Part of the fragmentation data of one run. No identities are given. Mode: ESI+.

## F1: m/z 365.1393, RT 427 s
Peak m/z     Height
=========================
90.9754      5
93.0715      5
134.0621     4
151.0973     6
158.9653     6
162.9924     6
226.9643     7
307.1094     5
308.3019     3
363.2033     5
365.1383     100

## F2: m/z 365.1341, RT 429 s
Peak m/z     Height
=========================
158.9648     57
175.0973     70
179.0504     100
187.0366     60
205.0793     83
265.1438     73
281.1501     87
299.9362     60
304.7891     73
315.1517     63
319.1889     63
345.1681     67
349.2722     53
355.1917     60
355.2210     97
362.6783     57
363.1638     93

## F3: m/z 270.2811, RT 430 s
Peak m/z     Height
=========================
85.1012      8
91.0559      5
114.0928     5
146.0838     4
149.8774     8
182.1991     6
224.8863     6
227.1211     6
230.1414     11
231.1259     4
238.8134     10
270.2832     100

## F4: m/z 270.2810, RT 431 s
Peak m/z     Height
=========================
80.9480      6
85.1009      13
102.0935     16
113.0977     9
114.0937     7
130.9867     8
132.0655     8
135.0069     6
147.0168     8
215.1341     9
230.1415     7
237.1214     8
255.1611     6
267.0626     6
270.2830     100

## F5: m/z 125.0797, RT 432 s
Peak m/z     Height
=========================
107.0616     77
115.1161     100
115.9681     66
123.0830     57

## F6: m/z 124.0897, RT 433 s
Peak m/z     Height
=========================
107.0637     2
122.0923     2
124.0880     100

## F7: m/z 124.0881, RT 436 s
Peak m/z     Height
=========================
83.0614      4
124.0884     100

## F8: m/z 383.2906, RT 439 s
Peak m/z     Height
=========================
85.0370      86
88.0467      89
120.0648     56
121.1066     69
191.9263     53
204.0853     67
239.0812     50
247.1695     47
282.1792     72
322.9705     89
325.2348     83
347.0744     67
364.0497     56
381.2245     100

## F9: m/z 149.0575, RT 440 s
Peak m/z     Height
=========================
105.0322     39
111.0210     9
133.0766     7
134.0740     7
149.0613     100

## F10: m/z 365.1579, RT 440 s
Peak m/z     Height
=========================
95.0854      93
123.0436     54
128.9571     61
141.0731     41
149.1748     100
159.9642     46
221.1545     44
233.1241     63
235.1698     83
243.0982     46
264.1234     61
303.1880     51
348.1587     61
351.2129     59
363.2007     56

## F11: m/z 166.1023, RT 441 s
Peak m/z     Height
=========================
83.0625      5
84.0546      5
84.9575      7
120.0802     6
124.0884     100
125.0851     8
125.1089     9
148.0509     6
148.0863     14
149.0762     9
150.0677     10
151.0152     6
166.1005     78

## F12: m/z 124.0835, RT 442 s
Peak m/z     Height
=========================
82.0642      40
83.0611      56
95.0670      79
97.0314      71
107.0589     100
116.9714     35

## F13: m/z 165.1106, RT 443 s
Peak m/z     Height
=========================
83.0633      7
84.0432      6
106.9280     9
107.0620     7
123.0924     6
124.0887     100
125.0738     16

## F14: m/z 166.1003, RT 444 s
Peak m/z     Height
=========================
78.9155      6
97.0808      4
107.0563     4
124.0890     100
125.0780     12
137.0812     5
148.0906     7
149.0879     5
166.0995     85

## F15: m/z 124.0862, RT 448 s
Peak m/z     Height
=========================
83.0603      2
124.0887     100

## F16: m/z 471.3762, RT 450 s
Peak m/z     Height
=========================
182.0806     89
271.0800     63
287.1389     46
319.1941     66
327.0056     91
329.1246     49
338.0400     51
338.1125     66
363.1892     46
391.1917     49
395.0206     49
395.2424     46
419.2293     86
423.9397     46
430.2332     89
468.3481     80
468.3795     100
469.1987     63
469.2984     60
469.4154     83

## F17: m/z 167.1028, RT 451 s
Peak m/z     Height
=========================
83.0602      16
84.9632      13
123.0886     8
124.0434     7
124.0881     100
125.0878     33
126.0589     12
140.0383     7
149.0817     8
152.0102     13
167.1020     34

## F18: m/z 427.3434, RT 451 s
Peak m/z     Height
=========================
80.9496      13
85.0325      9
88.0410      9
126.0898     9
173.8983     7
180.9929     9
263.1696     7
305.2219     8
308.1360     6
342.2010     6
393.3365     9
425.2553     6
425.3270     11
427.3448     100

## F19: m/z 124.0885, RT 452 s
Peak m/z     Height
=========================
83.0596      1
107.0592     1
124.0885     100

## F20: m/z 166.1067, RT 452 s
Peak m/z     Height
=========================
83.0611      7
84.0427      6
107.0658     7
119.9596     5
120.0863     6
124.0888     100
125.0704     12
125.0896     6
126.0773     5
126.0930     11
149.0922     5
150.0727     4

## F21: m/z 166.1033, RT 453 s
Peak m/z     Height
=========================
84.9620      4
93.0689      5
123.0668     4
124.0879     100
125.0715     8
125.0947     15
126.0693     5
143.9991     7

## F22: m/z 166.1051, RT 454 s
Peak m/z     Height
=========================
124.0879     100
125.0137     5
125.0864     11
138.9634     6
148.0877     14
149.0940     6

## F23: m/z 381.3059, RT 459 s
Peak m/z     Height
=========================
75.0425      12
97.9930      6
108.9476     7
123.0409     6
128.9543     8
134.0919     6
178.0733     6
185.0148     6
189.0896     9
226.9538     10
251.0135     7
323.1884     5
337.3139     9
338.3459     14
357.2421     6
363.2345     9
363.3118     9
381.3024     100

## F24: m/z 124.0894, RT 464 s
Peak m/z     Height
=========================
83.0616      3
95.0627      1
115.9641     1
124.0882     100

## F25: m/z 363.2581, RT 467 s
Peak m/z     Height
=========================
90.9774      23
158.9624     24
164.9328     17
174.9126     24
180.0989     27
181.0857     36
195.1163     32
216.9349     32
226.9540     100
242.0677     30
255.0170     26
294.0417     17
361.1672     18
361.2800     23
363.2530     23

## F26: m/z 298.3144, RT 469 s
Peak m/z     Height
=========================
90.9780      5
93.0695      5
98.1077      11
131.1049     5
137.0010     13
142.1252     5
163.1261     9
184.8942     6
190.0713     5
195.0145     8
234.9595     8
238.0231     17
251.2432     4
256.2658     9
272.1904     5
279.1656     6
280.2451     5
298.3130     100

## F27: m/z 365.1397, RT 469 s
Peak m/z     Height
=========================
82.9451      3
83.0229      3
147.1215     3
149.0266     11
150.0360     4
151.0144     9
158.9665     11
170.0416     4
180.9618     4
233.2158     3
236.9997     3
243.1111     5
244.0979     4
253.1158     5
259.1479     4
259.2476     6
282.0766     3
287.0851     4
311.1198     3
363.2147     4
363.2567     7
365.1414     100

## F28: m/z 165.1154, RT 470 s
Peak m/z     Height
=========================
107.0612     18
124.0878     100
125.0752     15
125.0848     17
140.9690     5
147.0909     5
148.0886     8
149.0747     7
165.1163     40

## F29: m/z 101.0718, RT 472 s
Peak m/z     Height
=========================
83.0881      22
101.0714     100

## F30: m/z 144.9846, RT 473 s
Peak m/z     Height
=========================
85.0416      11
103.0496     12
104.0296     6
104.0435     14
116.9672     7
121.9667     100
124.0879     6
127.0325     9
131.9625     16
133.9613     4
144.9830     20

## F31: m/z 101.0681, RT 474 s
Peak m/z     Height
=========================
83.0866      100
98.0083      54

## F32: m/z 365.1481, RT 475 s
Peak m/z     Height
=========================
90.9770      14
108.9980     5
158.9657     6
184.8941     3
220.8905     3
240.1116     3
242.8432     4
252.0536     4
287.9879     3
322.1352     3
365.1429     100

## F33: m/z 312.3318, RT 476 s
Peak m/z     Height
=========================
85.1040      9
89.0783      5
90.9790      7
149.0613     8
164.0818     4
168.0368     6
172.9824     4
184.8896     8
245.1034     7
251.1302     4
270.2266     7
270.2850     10
271.2576     5
271.2834     10
275.2033     7
280.1122     4
295.1209     4
296.1709     4
312.3298     100

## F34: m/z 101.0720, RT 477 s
Peak m/z     Height
=========================
83.0886      14
84.0839      8
101.0719     100

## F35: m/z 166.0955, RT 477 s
Peak m/z     Height
=========================
81.0325      5
122.0837     5
124.0882     100
148.0969     5

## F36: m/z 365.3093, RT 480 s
Peak m/z     Height
=========================
80.9527      32
130.0264     22
152.0079     15
158.9337     19
182.9998     26
184.8951     39
195.1256     26
226.9449     16
251.1317     22
264.1544     17
296.1500     21
309.1569     32
319.0720     20
365.3080     100

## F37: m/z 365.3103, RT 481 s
Peak m/z     Height
=========================
111.0438     26
168.0412     43
182.8958     27
184.0731     18
223.0997     20
225.1833     16
238.1176     20
270.8676     16
273.0399     24
280.1353     20
307.1142     23
309.1159     24
311.2829     22
352.1456     21
362.1619     17
363.3533     17
365.3105     100

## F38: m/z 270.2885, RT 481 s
Peak m/z     Height
=========================
80.9517      51
97.1042      49
101.0603     84
120.0577     35
188.1110     29
214.0984     54
230.1461     100
235.1388     36
241.0815     27
266.0028     32

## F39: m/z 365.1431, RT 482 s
Peak m/z     Height
=========================
151.1469     4
170.0228     3
226.9591     4
227.9515     2
252.8747     3
294.9460     4
302.9181     3
310.0838     4
318.9202     2
363.1831     4
365.1427     100

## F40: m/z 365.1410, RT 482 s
Peak m/z     Height
=========================
112.1218     2
199.7793     2
205.1253     2
221.1199     4
224.8872     2
243.1049     3
252.8751     2
268.1825     2
275.1674     1
298.1051     2
320.8710     2
363.0644     1
363.1782     4
363.2607     2
365.1418     100

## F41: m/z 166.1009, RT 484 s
Peak m/z     Height
=========================
79.0517      4
82.0251      3
84.0429      4
107.0632     3
120.0729     4
120.0844     4
123.0910     3
124.0334     3
124.0596     4
124.0887     61
125.0730     11
125.0989     6
127.0886     4
139.0014     3
148.0902     3
149.0570     4
149.0929     4
166.1003     100

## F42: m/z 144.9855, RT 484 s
Peak m/z     Height
=========================
85.0420      11
103.9563     5
104.0464     13
121.9672     100
127.9617     5
131.9592     5
144.9833     19

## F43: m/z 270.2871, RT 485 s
Peak m/z     Height
=========================
95.0849      6
123.0431     8
131.0906     9
149.1001     7
211.0553     4
211.0995     5
230.1415     8
251.1682     6
254.2504     5
270.2838     100

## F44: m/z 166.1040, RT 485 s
Peak m/z     Height
=========================
84.0447      4
109.0802     5
124.0894     100
125.0749     7
126.0610     5
148.0870     8
149.0790     5

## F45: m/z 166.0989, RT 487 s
Peak m/z     Height
=========================
123.0949     5
124.0887     97
125.0727     9
148.0889     5
149.0762     5
166.1000     100

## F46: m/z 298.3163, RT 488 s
Peak m/z     Height
=========================
80.9482      3
133.1074     5
150.0267     3
153.0621     2
175.1455     3
183.0694     3
183.1105     3
184.8904     13
205.1508     3
230.9796     3
236.1173     3
252.8712     4
256.9107     2
259.0602     4
265.1259     2
298.3172     100

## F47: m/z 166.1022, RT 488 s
Peak m/z     Height
=========================
124.0884     100
125.0748     7
125.0911     8
148.0883     7
151.0120     7
166.0999     90

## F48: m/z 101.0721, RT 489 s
Peak m/z     Height
=========================
83.0838      9
98.0081      9
101.0720     100

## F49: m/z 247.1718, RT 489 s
Peak m/z     Height
=========================
83.0618      15
124.0884     100
148.0727     6
148.0922     9
162.0967     5
164.0990     11
181.9846     8
189.1149     5
206.1401     9

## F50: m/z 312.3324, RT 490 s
Peak m/z     Height
=========================
82.9477      7
121.1065     5
135.0033     6
137.1373     7
142.1070     7
149.0625     38
168.0412     5
172.1277     5
183.8982     5
184.9008     9
192.1139     5
196.0779     5
231.0847     4
242.8597     10
244.8438     5
270.2797     14
271.2849     10
279.2387     6
295.1563     5
295.2024     6
309.9070     6
312.3332     100

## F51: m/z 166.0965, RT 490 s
Peak m/z     Height
=========================
84.0464      7
124.0880     72
125.0851     3
126.0811     4
142.9717     3
149.0851     3
166.1000     100

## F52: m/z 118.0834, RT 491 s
Peak m/z     Height
=========================
94.9454      89
101.0752     100

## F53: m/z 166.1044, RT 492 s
Peak m/z     Height
=========================
80.9490      3
107.0613     5
124.0883     73
125.0811     5
148.0903     5
149.0788     3
166.1015     100

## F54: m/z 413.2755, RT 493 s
Peak m/z     Height
=========================
76.0396      4
80.9489      6
82.9450      4
158.9663     4
184.8907     6
185.8974     4
186.8967     4
226.9518     7
233.0322     4
235.1263     4
241.1496     4
283.1147     5
301.1477     11
344.8546     4
350.9747     4
351.9394     4
411.1942     4
413.2746     100

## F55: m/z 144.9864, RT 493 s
Peak m/z     Height
=========================
87.0245      7
103.9560     8
104.0446     7
104.0665     9
117.9618     7
121.9683     100
123.9668     12
131.9444     7
131.9643     12
133.9003     5

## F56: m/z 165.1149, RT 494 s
Peak m/z     Height
=========================
118.9698     7
119.9770     5
121.0766     9
122.0988     8
123.0937     7
124.0890     100
125.0859     26
137.0650     7
148.0912     9
149.0750     10
165.1125     31

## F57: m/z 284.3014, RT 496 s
Peak m/z     Height
=========================
80.9487      17
120.9437     6
148.0921     7
170.0317     6
203.0254     7
209.0868     4
211.0933     5
220.8786     9
233.9076     7
279.8995     5
282.1361     6
284.2996     100

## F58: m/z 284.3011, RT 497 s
Peak m/z     Height
=========================
80.9497      8
90.9782      10
109.1034     6
151.0738     6
198.1161     9
198.1912     5
202.0528     11
208.9298     5
216.9277     10
227.2146     6
233.9032     6
239.1336     6
244.1362     6
284.2995     100

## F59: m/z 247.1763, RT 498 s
Peak m/z     Height
=========================
80.9491      6
90.9779      5
107.9752     9
124.0638     9
124.0891     100
125.0930     7
149.0937     5
151.9877     8
159.9717     5
165.0994     6
165.1151     7
183.9825     7
187.1161     8
189.1205     13
191.1353     4
206.1418     20
225.9144     8

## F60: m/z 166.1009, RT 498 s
Peak m/z     Height
=========================
111.0917     3
124.0892     75
125.0880     10
148.0910     3
166.1011     100

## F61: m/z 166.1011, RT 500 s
Peak m/z     Height
=========================
107.0635     7
124.0888     89
125.0704     8
148.0908     16
166.1022     100

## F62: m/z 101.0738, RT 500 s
Peak m/z     Height
=========================
83.0878      19
85.0438      5
88.9957      5
98.0082      5
101.0722     100

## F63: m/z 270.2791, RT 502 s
Peak m/z     Height
=========================
83.0874      25
113.0739     23
135.1184     13
148.0876     38
149.0737     23
151.1148     19
169.0443     17
184.8740     18
227.1719     18
230.1470     100
231.1300     12
243.9738     14
251.2024     16

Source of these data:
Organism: Homo sapiens
MS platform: impact
Study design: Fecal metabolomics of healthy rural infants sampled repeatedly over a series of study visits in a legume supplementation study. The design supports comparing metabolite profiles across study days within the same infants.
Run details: extract: ethanol-water (9:1); time: day 0; method: C18 reverse phase, ESI positive, Maxis Impact HD; clinical group: healthy; material: feces
Data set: Malawi Legume Study
Repository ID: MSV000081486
